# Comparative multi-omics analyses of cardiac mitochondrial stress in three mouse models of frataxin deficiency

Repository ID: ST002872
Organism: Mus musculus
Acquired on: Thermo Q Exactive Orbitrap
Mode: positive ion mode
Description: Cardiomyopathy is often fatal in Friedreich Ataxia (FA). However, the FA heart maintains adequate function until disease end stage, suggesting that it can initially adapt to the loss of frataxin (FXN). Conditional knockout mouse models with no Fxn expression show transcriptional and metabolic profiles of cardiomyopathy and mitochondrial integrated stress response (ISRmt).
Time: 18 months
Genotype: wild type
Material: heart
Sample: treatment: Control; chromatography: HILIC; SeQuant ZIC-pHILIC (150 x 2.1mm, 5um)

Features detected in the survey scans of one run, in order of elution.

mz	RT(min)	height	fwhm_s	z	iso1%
309.165	11.49	1.2e5	8	-	-
174.128	11.49	1.2e5	179	-	-
374.036	11.49	1.1e5	6	-	-
345.083	11.49	1.1e5	8	-	-
594.398	11.49	1.0e5	8	-	-
80.049	11.49	9.0e4	13	-	-
103.062	11.49	8.9e4	6	-	-
215.094	11.49	8.4e4	16	-	-
215.157	11.49	7.9e4	17	-	-
228.232	11.49	7.4e4	38	-	-
317.082	11.51	3.1e5	13	1	32
74.096	11.51	2.9e5	107	-	-
85.048	11.51	2.4e5	8	-	-
261.155	11.51	1.9e5	12	-	-
339.077	11.51	1.1e5	6	-	-
213.094	11.51	1.1e5	17	-	-
447.025	11.51	8.2e4	8	-	-
488.105	11.51	4.9e4	10	-	-
120.056	11.51	4.0e4	18	-	-
170.092	11.53	3.7e5	5	-	-
137.046	11.53	3.6e5	5	-	-
134.081	11.53	2.6e5	5	-	-
248.149	11.53	2.4e5	8	-	-
189.087	11.53	2.3e5	12	-	-
131.047	11.53	2.0e5	11	-	-
85.028	11.53	1.7e5	9	-	-
291.702	11.53	1.5e5	29	-	-
392.033	11.53	1.4e5	8	-	-
148.499	11.53	1.4e5	11	-	-
90.091	11.53	1.3e5	48	-	-
435.127	11.53	1.3e5	7	-	-
339.064	11.53	1.1e5	8	-	-
75.031	11.53	1.1e5	8	-	-
637.231	11.53	9.2e4	12	-	-
115.050	11.53	9.2e4	15	-	-
185.165	11.53	9.1e4	33	-	-
345.105	11.53	5.0e4	8	-	-
361.058	11.53	4.2e4	8	-	-
170.042	11.55	4.2e5	11	-	-
148.108	11.55	2.9e5	11	-	-
666.131	11.55	2.1e5	11	1	20
148.075	11.55	1.9e5	17	-	-
148.087	11.55	1.6e5	8	-	-
171.095	11.55	1.2e5	66	-	-
130.059	11.55	9.4e4	12	-	-
536.165	11.55	8.5e4	9	-	-
613.178	11.55	6.0e4	11	-	-
347.228	11.57	5.4e5	12	1	23
345.095	11.57	3.4e5	8	-	-
148.073	11.57	2.7e5	12	-	-
652.229	11.57	2.6e5	11	1	30
220.025	11.57	2.4e5	10	-	-
148.035	11.57	1.7e5	7	-	-
212.084	11.57	1.2e5	5	-	-
130.061	11.57	8.9e4	6	-	-
242.006	11.57	8.1e4	8	-	-
139.050	11.57	7.9e4	43	-	-
310.056	11.57	6.4e4	6	-	-
127.061	11.57	5.7e4	18	-	-
293.084	11.59	3.4e5	12	-	-
152.038	11.59	2.4e5	11	-	-
206.048	11.59	1.7e5	11	-	-
274.103	11.59	1.6e5	11	-	-
208.064	11.59	9.6e4	6	-	-
436.139	11.59	7.1e4	13	-	-
317.095	11.59	5.7e4	5	-	-
136.056	11.59	5.6e4	20	-	-
241.227	11.59	5.5e4	37	-	-
122.096	11.59	4.9e4	7	-	-
232.140	11.61	4.8e5	12	1	8
274.068	11.61	3.2e5	11	-	-
296.050	11.61	1.3e5	8	-	-
250.051	11.61	1.3e5	33	-	-
180.105	11.61	1.1e5	75	-	-
186.034	11.61	8.4e4	71	-	-
213.123	11.61	5.5e4	37	-	-
185.092	11.61	5.4e4	7	-	-
76.039	11.61	5.0e4	29	-	-
246.119	11.61	4.8e4	7	-	-
108.055	11.61	4.2e4	42	-	-
288.119	11.63	1.1e5	16	-	-
306.129	11.63	6.7e4	8	-	-
110.060	11.63	5.7e4	18	-	-
85.345	11.63	5.5e4	10	-	-
127.050	11.63	5.3e4	398	-	-
168.069	11.63	5.3e4	12	-	-
184.096	11.63	4.7e4	7	-	-
557.079	11.63	4.0e4	10	-	-
98.060	11.63	3.9e4	43	-	-
339.096	11.63	3.3e4	19	-	-
442.185	11.65	3.0e5	10	1	23
144.066	11.65	2.6e5	11	-	-
204.134	11.65	1.1e5	14	-	-
401.122	11.65	7.4e4	10	-	-
166.097	11.65	7.2e4	368	-	-
373.208	11.65	4.0e4	9	-	-
201.087	11.65	3.0e4	6	-	-
790.104	11.67	2.4e5	16	1	27
319.119	11.67	1.4e5	12	2	25
812.085	11.67	4.9e4	9	-	-
511.096	11.69	3.0e5	12	1	15
271.104	11.69	1.4e5	38	-	-
559.095	11.69	8.6e4	11	-	-
520.182	11.69	6.8e4	24	-	-
195.123	11.69	5.8e4	390	-	-
229.082	11.69	4.2e4	16	-	-
403.254	11.69	3.4e4	6	-	-
232.094	11.69	3.0e4	5	-	-
326.101	11.71	1.0e5	11	-	-
276.051	11.71	8.0e4	12	-	-
289.051	11.71	5.6e4	10	-	-
273.119	11.71	4.7e4	14	-	-
233.160	11.71	3.7e4	16	-	-
387.106	11.71	3.7e4	6	-	-
84.057	11.71	2.9e4	22	-	-
157.061	11.73	2.6e5	10	-	-
178.008	11.73	2.2e5	14	-	-
129.066	11.73	1.7e5	116	-	-
175.071	11.73	1.2e5	11	-	-
285.119	11.73	1.1e5	16	-	-
117.066	11.73	9.2e4	37	-	-
212.087	11.73	8.2e4	14	-	-
169.079	11.73	6.4e4	390	-	-
156.026	11.73	4.7e4	5	-	-
257.076	11.73	4.7e4	10	-	-
184.090	11.73	4.6e4	21	-	-
281.099	11.73	4.3e4	20	-	-
154.086	11.73	3.7e4	21	-	-
267.082	11.73	3.6e4	5	-	-
291.069	11.73	3.5e4	9	-	-
208.075	11.73	3.3e4	11	-	-
187.126	11.73	2.9e4	21	-	-
74.024	11.75	1.9e5	10	-	-
212.105	11.75	6.8e4	15	-	-
135.042	11.75	5.8e4	7	-	-
311.983	11.75	3.3e4	10	-	-
329.156	11.75	3.0e4	9	-	-
159.113	11.75	3.0e4	16	-	-
160.133	11.77	4.4e5	5	-	-
638.213	11.77	1.3e5	10	1	20
156.964	11.77	1.1e5	11	-	-
169.986	11.77	4.7e4	14	-	-
136.075	11.77	3.0e4	45	-	-
262.139	11.80	2.7e5	11	-	-
527.158	11.80	2.5e5	28	1	22
318.202	11.80	2.1e5	12	1	18
218.124	11.80	6.5e4	11	-	-
328.125	11.80	4.6e4	11	-	-
633.234	11.80	4.6e4	11	-	-
270.148	11.80	4.4e4	33	-	-
306.940	11.80	4.3e4	6	-	-
308.066	11.80	4.3e4	18	-	-
268.956	11.80	4.0e4	7	-	-
208.081	11.80	3.2e4	16	-	-
276.119	11.82	5.3e5	10	1	11
306.093	11.82	1.7e5	14	-	-
219.097	11.82	1.4e5	11	-	-
408.089	11.82	1.4e5	8	-	-
233.077	11.82	3.7e4	9	-	-
325.112	11.82	3.4e4	20	-	-
333.086	11.82	3.4e4	35	-	-
522.202	11.84	3.5e5	24	1	20
297.034	11.84	2.2e5	11	-	-
275.134	11.84	1.6e5	10	-	-
247.129	11.84	1.3e5	10	-	-
249.108	11.84	9.4e4	9	-	-
99.055	11.84	9.1e4	385	-	-
332.156	11.84	5.2e4	13	-	-
106.086	11.84	5.0e4	40	-	-
255.058	11.84	4.4e4	9	-	-
396.107	11.84	3.4e4	9	-	-
431.009	11.84	3.2e4	6	-	-
190.118	11.86	3.1e5	10	1	9
144.102	11.86	2.3e5	10	-	-
103.086	11.86	1.6e5	408	-	-
167.093	11.86	1.4e5	59	-	-
177.102	11.86	1.1e5	30	-	-
113.000	11.86	8.4e4	14	-	-
190.071	11.86	6.9e4	16	-	-
212.053	11.86	6.7e4	9	-	-
199.044	11.86	6.3e4	9	-	-
173.092	11.86	4.8e4	15	-	-
89.071	11.86	4.3e4	29	-	-
88.050	11.86	3.6e4	39	-	-
269.025	11.86	3.2e4	8	-	-
422.105	11.86	3.1e4	8	-	-
256.092	11.88	3.0e5	10	1	12
151.086	11.88	2.5e5	18	1	10
160.075	11.88	2.4e5	37	1	10
319.016	11.88	6.5e4	9	-	-
261.121	11.88	6.1e4	10	-	-
203.052	11.88	4.0e4	5	-	-
319.161	11.88	3.8e4	9	-	-
205.082	11.90	2.7e5	11	-	-
260.196	11.90	2.1e5	14	-	-
276.155	11.90	2.0e5	10	-	-
542.067	11.90	1.0e5	24	-	-
271.045	11.90	7.3e4	10	-	-
232.037	11.90	6.9e4	24	-	-
405.199	11.90	4.2e4	10	-	-
289.162	11.90	3.8e4	8	-	-
170.081	11.90	3.3e4	11	-	-
393.297	11.90	3.1e4	13	-	-
177.087	11.92	1.7e5	14	-	-
205.118	11.92	9.2e4	9	-	-
227.060	11.92	7.6e4	71	-	-
304.161	11.92	7.1e4	14	-	-
469.048	11.92	4.1e4	6	-	-
470.143	11.94	2.3e5	14	1	19
280.102	11.94	1.9e5	14	1	15
290.145	11.94	1.7e5	9	-	-
216.985	11.94	1.6e5	9	-	-
416.071	11.94	3.9e4	5	-	-
332.094	11.94	3.8e4	9	-	-
447.066	11.94	3.4e4	6	-	-
335.134	11.96	9.4e4	14	-	-
190.097	11.96	7.2e4	42	-	-
165.066	11.96	4.4e4	31	-	-
443.058	11.96	4.2e4	12	-	-
268.103	11.98	8.5e4	32	-	-
637.135	11.98	6.0e4	23	-	-
284.085	11.98	4.0e4	10	-	-
315.158	11.98	3.4e4	23	-	-
358.003	11.98	3.2e4	6	-	-
326.101	12.01	1.8e5	12	-	-
388.998	12.01	1.1e5	17	-	-
127.086	12.01	6.9e4	386	-	-
562.095	12.01	6.9e4	8	-	-
262.092	12.01	6.7e4	15	-	-
274.092	12.01	5.6e4	12	-	-
530.017	12.01	4.1e4	12	-	-
164.082	12.01	4.0e4	48	-	-
272.980	12.01	4.0e4	19	-	-
477.041	12.01	3.7e4	7	-	-
190.107	12.03	3.6e5	240	-	-
252.072	12.03	1.2e5	10	-	-
186.087	12.03	1.2e5	59	-	-
353.113	12.03	9.6e4	11	-	-
302.063	12.03	8.7e4	14	-	-
305.027	12.03	3.9e4	7	-	-
112.039	12.03	3.7e4	389	-	-
157.097	12.03	3.0e4	27	-	-
262.103	12.05	4.9e5	11	1	10
144.982	12.05	4.1e5	41	1	6
283.045	12.05	3.7e5	9	-	-
260.053	12.05	3.0e5	10	-	-
336.021	12.05	2.8e5	11	-	-
164.008	12.05	1.4e5	15	-	-
455.059	12.05	9.1e4	9	-	-
205.035	12.05	7.4e4	14	-	-
319.124	12.05	5.4e4	7	-	-
142.020	12.05	4.9e4	11	-	-
184.060	12.05	4.3e4	9	-	-
176.066	12.05	4.1e4	11	-	-
306.058	12.05	3.9e4	10	-	-
142.031	12.05	3.4e4	10	-	-
508.036	12.07	1.6e5	10	-	-
509.999	12.07	1.2e5	9	-	-
320.073	12.07	6.9e4	11	-	-
421.076	12.07	6.5e4	12	-	-
277.139	12.07	5.9e4	12	-	-
282.035	12.07	3.9e4	10	-	-
680.048	12.07	3.9e4	10	-	-
142.022	12.07	3.3e4	10	-	-
420.056	12.07	3.2e4	14	-	-
214.047	12.09	5.3e5	7	-	-
470.047	12.09	3.4e5	14	1	14
486.053	12.09	1.9e5	9	-	-
250.998	12.09	1.6e5	10	-	-
380.111	12.09	1.6e5	10	-	-
527.076	12.09	1.3e5	14	-	-
156.065	12.09	1.3e5	12	-	-
223.074	12.09	9.7e4	11	-	-
155.010	12.09	8.4e4	10	-	-
540.992	12.09	7.4e4	7	-	-
327.044	12.09	6.5e4	9	-	-
327.024	12.09	6.4e4	9	-	-
322.025	12.09	5.5e4	11	-	-
480.104	12.09	5.1e4	12	-	-
411.152	12.09	4.0e4	7	-	-
425.022	12.09	3.8e4	9	-	-
350.969	12.09	3.8e4	7	-	-
658.067	12.09	3.8e4	6	-	-
176.961	12.09	3.7e4	10	-	-
689.060	12.09	3.3e4	5	-	-
374.006	12.09	3.3e4	11	-	-
125.090	12.09	3.2e4	182	-	-
352.024	12.09	3.2e4	6	-	-
124.052	12.09	3.1e4	40	-	-
713.017	12.09	3.1e4	6	-	-
191.066	12.11	2.1e5	11	-	-
517.048	12.11	1.7e5	9	-	-
174.076	12.11	1.3e5	9	-	-
353.020	12.11	1.3e5	7	-	-
390.961	12.11	1.2e5	7	-	-
539.031	12.11	1.1e5	10	-	-
450.127	12.11	1.1e5	14	-	-
276.084	12.11	1.0e5	9	-	-
212.104	12.11	9.9e4	25	-	-
116.011	12.11	9.7e4	10	-	-
561.012	12.11	9.4e4	12	-	-
308.076	12.11	9.3e4	11	-	-
247.047	12.11	8.7e4	22	1	28
368.980	12.11	8.4e4	7	-	-
732.092	12.11	8.1e4	7	-	-
253.008	12.11	7.9e4	10	-	-
257.000	12.11	7.7e4	15	-	-
235.092	12.11	7.0e4	12	-	-
406.090	12.11	6.7e4	16	-	-
210.977	12.11	6.1e4	10	-	-
284.053	12.11	5.7e4	14	-	-
181.037	12.11	5.2e4	9	-	-
475.160	12.11	4.9e4	10	-	-
405.001	12.11	4.7e4	14	-	-
231.026	12.11	4.5e4	11	-	-
267.097	12.11	4.1e4	9	-	-
160.097	12.11	3.7e4	42	-	-
701.097	12.13	1.1e5	10	-	-
375.002	12.13	5.5e4	11	-	-
356.040	12.13	3.3e4	7	-	-
259.092	12.13	3.1e4	6	-	-
133.074	12.15	4.9e5	5	-	-
229.154	12.15	3.6e5	9	-	-
104.107	12.15	3.5e5	5	-	-
582.060	12.15	1.5e5	10	-	-
163.116	12.15	1.5e5	6	-	-
146.117	12.15	1.1e5	5	-	-
255.064	12.15	1.1e5	11	-	-
248.149	12.15	8.2e4	10	-	-
298.035	12.15	8.0e4	15	-	-
213.159	12.15	5.3e4	399	-	-
76.076	12.15	5.3e4	24	-	-
754.074	12.15	5.1e4	9	-	-
152.082	12.15	4.1e4	46	-	-
269.074	12.17	1.1e5	10	-	-
187.071	12.17	5.2e4	11	-	-
221.110	12.17	4.3e4	11	-	-
244.081	12.17	4.1e4	12	-	-
184.027	12.19	1.9e5	14	-	-
508.170	12.19	1.7e5	19	1	26
497.056	12.19	8.9e4	10	-	-
165.113	12.19	6.4e4	188	-	-
771.166	12.19	5.0e4	12	-	-
353.061	12.19	4.3e4	10	-	-
227.102	12.19	3.6e4	15	-	-
406.038	12.19	3.2e4	8	-	-
519.038	12.19	3.1e4	8	-	-
209.021	12.19	3.1e4	7	-	-
176.055	12.21	1.1e5	11	-	-
261.119	12.21	1.0e5	10	-	-
622.032	12.21	6.8e4	8	-	-
384.056	12.21	4.8e4	9	-	-
191.110	12.21	3.8e4	42	-	-
309.165	12.21	3.1e4	16	-	-
158.045	12.21	3.1e4	11	-	-
600.050	12.23	1.2e5	9	-	-
315.058	12.23	6.9e4	10	-	-
987.108	12.23	6.0e4	8	-	-
97.027	12.23	4.1e4	17	-	-
315.158	12.23	4.1e4	12	-	-
339.069	12.23	3.9e4	11	-	-
569.055	12.25	1.4e5	17	-	-
285.120	12.25	6.8e4	14	-	-
347.025	12.25	6.0e4	11	-	-
234.025	12.25	5.9e4	10	-	-
472.000	12.25	5.2e4	21	-	-
250.092	12.27	7.6e4	12	-	-
383.084	12.27	5.8e4	12	-	-
327.028	12.27	5.0e4	10	-	-
536.078	12.27	3.8e4	6	-	-
173.071	12.27	3.4e4	43	-	-
205.154	12.29	3.2e5	14	1	10
423.130	12.29	2.1e5	10	1	16
423.078	12.29	6.8e4	7	-	-
661.053	12.29	3.7e4	7	-	-
290.020	12.29	3.4e4	7	-	-
210.076	12.29	3.2e4	14	-	-
208.075	12.29	3.2e4	41	-	-
639.072	12.32	3.7e5	9	1	17
342.069	12.32	2.6e5	10	1	10
752.072	12.32	2.1e5	11	1	22
322.073	12.32	1.9e5	12	-	-
293.097	12.32	1.1e5	14	-	-
213.040	12.32	6.3e4	9	-	-
152.037	12.32	4.3e4	12	-	-
213.015	12.32	3.5e4	10	-	-
428.012	12.34	2.9e5	13	-	-
732.075	12.34	1.3e5	9	1	23
97.028	12.34	8.2e4	12	-	-
194.048	12.34	8.0e4	10	-	-
195.088	12.34	6.8e4	44	-	-
427.988	12.34	5.5e4	15	-	-
159.113	12.34	4.8e4	28	-	-
735.119	12.34	4.1e4	22	-	-
195.016	12.34	3.7e4	7	-	-
74.096	12.36	2.0e5	5	-	-
257.149	12.36	5.1e4	151	-	-
878.048	12.36	4.8e4	17	-	-
684.118	12.36	4.8e4	12	-	-
296.097	12.36	4.7e4	12	-	-
